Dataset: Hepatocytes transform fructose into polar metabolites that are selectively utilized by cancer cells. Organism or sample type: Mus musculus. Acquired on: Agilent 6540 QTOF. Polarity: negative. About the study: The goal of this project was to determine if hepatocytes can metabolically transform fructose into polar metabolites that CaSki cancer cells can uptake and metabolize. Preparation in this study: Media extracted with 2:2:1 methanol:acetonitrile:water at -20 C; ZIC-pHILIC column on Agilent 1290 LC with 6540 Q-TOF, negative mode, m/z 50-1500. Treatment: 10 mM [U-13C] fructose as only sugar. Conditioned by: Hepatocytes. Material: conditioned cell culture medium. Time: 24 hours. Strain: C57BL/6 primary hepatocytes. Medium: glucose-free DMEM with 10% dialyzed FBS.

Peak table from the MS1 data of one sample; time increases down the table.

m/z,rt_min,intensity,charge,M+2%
764.089,3.31,1.9e3,1,35
468.045,3.31,1.9e3,1,-
468.149,3.31,1.8e3,1,-
132.051,3.31,1.7e3,-,-
339.003,3.31,1.6e3,-,-
748.121,3.31,1.5e3,1,-
354.977,3.31,1.2e3,-,-
619.066,3.31,1.2e3,-,-
915.117,3.31,1.1e3,1,50
581.121,3.31,9.7e2,-,-
1082.113,3.31,9.6e2,-,-
343.106,3.31,9.0e2,-,-
937.098,3.31,8.6e2,1,-
953.067,3.31,8.5e2,-,-
1066.150,3.31,8.1e2,1,-
490.979,3.31,8.0e2,-,-
130.136,3.31,7.8e2,-,-
149.010,3.31,6.5e2,-,-
1217.166,3.31,6.0e2,-,-
250.980,3.31,5.9e2,-,-
921.120,3.31,5.9e2,-,-
686.211,3.33,2.0e3,-,-
462.039,3.33,1.9e3,-,-
168.030,3.33,1.6e3,-,-
167.992,3.33,1.1e3,-,-
635.048,3.33,1.1e3,-,-
191.030,3.33,8.7e2,-,-
1088.114,3.33,6.6e2,-,-
490.030,3.33,6.5e2,-,-
71.015,3.33,6.1e2,-,-
228.125,3.35,1.0e3,-,-
333.092,3.35,8.2e2,-,-
1104.092,3.35,6.7e2,-,-
265.952,3.36,1.6e3,-,-
273.075,3.36,1.3e3,-,-
203.869,3.36,9.1e2,-,-
422.219,3.36,8.9e2,-,-
422.982,3.36,6.5e2,-,-
224.030,3.38,1.8e3,-,-
812.665,3.38,6.5e2,-,-
194.874,3.38,5.7e2,-,-
201.116,3.40,1.2e3,-,-
196.070,3.40,9.8e2,-,-
311.036,3.40,8.3e2,-,-
180.991,3.40,8.2e2,-,-
145.984,3.40,5.8e2,-,-
349.130,3.41,1.4e3,-,-
829.655,3.41,8.9e2,1,-
212.840,3.41,8.0e2,-,-
121.034,3.41,6.7e2,-,-
308.108,3.43,1.7e3,-,-
828.658,3.43,1.5e3,1,29
302.004,3.43,1.1e3,-,-
438.966,3.43,8.9e2,-,-
243.987,3.43,7.5e2,-,-
101.988,3.45,8.7e2,-,-
316.108,3.45,7.3e2,-,-
216.834,3.45,6.5e2,-,-
337.168,3.45,6.4e2,-,-
194.870,3.45,6.4e2,-,-
340.909,3.45,6.3e2,-,-
282.983,3.45,5.7e2,-,-
106.006,3.46,1.8e3,-,-
331.084,3.46,1.4e3,-,-
426.843,3.46,1.2e3,-,-
982.000,3.46,1.0e3,-,-
111.017,3.46,8.3e2,-,-
794.960,3.46,7.0e2,-,-
169.102,3.48,1.3e3,-,-
490.971,3.48,9.7e2,-,-
644.963,3.48,6.6e2,-,-
1110.926,3.48,6.0e2,-,-
169.100,3.50,1.2e3,-,-
286.014,3.50,8.7e2,-,-
119.039,3.50,7.7e2,-,-
147.047,3.51,1.3e3,-,-
176.005,3.51,1.1e3,-,-
238.118,3.51,7.4e2,-,-
407.952,3.51,6.4e2,-,-
260.063,3.53,1.3e3,-,-
91.035,3.53,1.1e3,-,-
127.898,3.53,8.0e2,-,-
381.207,3.53,7.8e2,-,-
132.869,3.53,7.7e2,-,-
367.113,3.55,1.8e3,-,-
699.616,3.55,1.4e3,1,-
173.062,3.55,1.2e3,-,-
329.160,3.55,9.3e2,-,-
265.030,3.55,8.3e2,-,-
762.605,3.55,8.2e2,-,-
176.057,3.55,7.5e2,-,-
124.996,3.55,6.8e2,-,-
694.963,3.55,6.7e2,-,-
149.009,3.55,6.7e2,-,-
199.170,3.55,6.6e2,-,-
341.977,3.55,6.5e2,-,-
179.049,3.55,5.9e2,-,-
134.868,3.55,5.9e2,-,-
220.045,3.56,9.5e2,-,-
158.992,3.56,6.7e2,-,-
239.139,3.56,6.5e2,-,-
683.617,3.56,6.3e2,-,-
184.969,3.58,1.5e3,-,-
310.884,3.58,6.8e2,-,-
391.982,3.58,6.4e2,-,-
171.137,3.58,6.2e2,-,-
298.863,3.58,6.0e2,-,-
121.030,3.60,1.4e3,-,-
244.927,3.60,1.1e3,-,-
123.992,3.60,7.6e2,-,-
266.020,3.60,7.4e2,-,-
763.614,3.60,6.3e2,-,-
282.890,3.60,5.8e2,-,-
281.112,3.61,1.9e3,-,-
238.980,3.61,1.6e3,-,-
60.021,3.61,1.2e3,-,-
212.836,3.61,9.5e2,-,-
342.103,3.61,9.1e2,-,-
178.845,3.61,8.0e2,-,-
133.015,3.61,7.6e2,-,-
194.033,3.61,7.1e2,-,-
338.973,3.61,6.8e2,-,-
348.873,3.63,1.8e3,-,-
146.045,3.63,1.6e3,-,-
98.967,3.63,1.1e3,-,-
196.939,3.63,8.0e2,-,-
253.222,3.63,7.3e2,-,-
894.950,3.63,7.0e2,-,-
62.997,3.63,6.3e2,-,-
146.047,3.65,1.5e3,-,-
197.045,3.65,1.0e3,-,-
461.900,3.65,8.1e2,-,-
143.108,3.65,7.2e2,-,-
339.201,3.68,6.0e2,-,-
101.991,3.70,1.4e3,-,-
145.981,3.70,8.2e2,-,-
171.000,3.70,8.2e2,-,-
237.127,3.70,8.1e2,-,-
388.970,3.70,6.3e2,-,-
284.274,3.71,1.8e3,-,-
101.069,3.71,1.7e3,-,-
214.836,3.71,1.2e3,-,-
227.205,3.71,9.6e2,-,-
382.825,3.71,8.7e2,-,-
222.889,3.71,7.6e2,-,-
570.728,3.71,5.9e2,-,-
308.111,3.71,5.8e2,-,-
304.875,3.73,1.0e3,-,-
326.854,3.73,9.6e2,-,-
382.822,3.73,8.4e2,-,-
216.833,3.73,6.0e2,-,-
236.867,3.75,9.9e2,-,-
328.906,3.75,8.3e2,-,-
466.768,3.75,6.2e2,-,-
173.059,3.76,1.4e3,-,-
342.832,3.78,1.3e3,-,-
426.840,3.78,1.0e3,-,-
464.769,3.78,9.5e2,-,-
179.055,3.78,7.4e2,-,-
203.874,3.78,6.9e2,-,-
115.005,3.80,8.4e2,-,-
98.969,3.80,6.0e2,-,-
200.941,3.81,1.8e3,-,-
562.879,3.81,1.7e3,-,-
157.119,3.81,1.0e3,-,-
150.097,3.83,1.1e3,-,-
226.085,3.83,8.8e2,-,-
305.023,3.83,7.3e2,-,-
194.874,3.83,6.1e2,-,-
205.865,3.85,6.5e2,-,-
117.050,3.86,1.8e3,-,-
448.794,3.86,8.0e2,-,-
227.208,3.88,1.0e3,-,-
57.033,3.88,9.9e2,-,-
143.110,3.88,9.6e2,-,-
304.872,3.88,8.3e2,-,-
161.092,3.88,7.6e2,-,-
98.026,3.88,7.0e2,-,-
118.003,3.88,6.6e2,-,-
91.027,3.90,1.1e3,-,-
105.937,3.90,9.6e2,-,-
276.859,3.90,9.0e2,-,-
240.995,3.90,6.6e2,-,-
328.906,3.91,8.2e2,-,-
178.843,3.91,7.5e2,-,-
398.795,3.91,7.1e2,-,-
894.951,3.91,6.4e2,-,-
644.969,3.93,1.0e3,-,-
149.009,3.93,6.8e2,-,-
333.120,3.93,6.3e2,-,-
60.054,3.93,5.8e2,-,-
381.206,3.95,9.1e2,-,-
762.617,3.95,7.2e2,-,-
282.895,3.95,7.2e2,-,-
238.979,3.96,1.5e3,-,-
184.933,3.96,1.3e3,-,-
215.072,3.96,1.0e3,-,-
145.982,3.96,8.8e2,-,-
593.954,3.96,6.1e2,-,-
107.936,3.96,6.1e2,-,-
